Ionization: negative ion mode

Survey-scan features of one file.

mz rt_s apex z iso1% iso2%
170.829 432 9.4e0 - - -
215.866 433 1.1e1 - - -
100.932 434 1.8e1 - - -
217.862 434 1.1e1 - - -
729.327 434 4.1e0 - - -
174.878 435 1.5e1 - - -
171.876 435 5.1e0 - - -
146.936 435 1.7e1 - - -
127.871 436 2.4e1 - - -
122.887 436 6.1e0 - - -
605.361 436 3.0e0 - - -
179.845 436 3.0e0 - - -
206.975 437 2.6e1 - - -
183.013 437 1.3e1 - - -
195.804 437 8.1e0 - - -
163.863 437 6.1e0 - - -
173.870 438 1.5e1 - - -
125.876 439 2.7e1 - - -
206.969 439 1.3e1 - - -
187.861 439 5.5e0 - - -
529.247 440 4.1e0 - - -
102.949 440 2.3e1 - - -
170.837 440 1.1e1 - - -
143.860 441 6.1e0 - - -
141.875 441 6.1e0 - - -
218.864 441 1.4e1 - - -
162.984 441 1.3e1 - - -
458.152 443 1.9e1 - - -
141.870 443 6.1e0 - - -
129.866 443 6.0e0 - - -
145.928 444 1.5e1 - - -
118.939 444 6.8e0 - - -
242.182 445 1.7e1 - - -
206.973 446 1.8e1 - - -
160.841 446 1.5e1 - - -
162.838 446 1.1e1 - - -
100.930 447 1.7e1 - - -
117.927 447 1.3e1 - - -
129.873 447 5.8e0 - - -
129.934 447 3.0e0 - - -
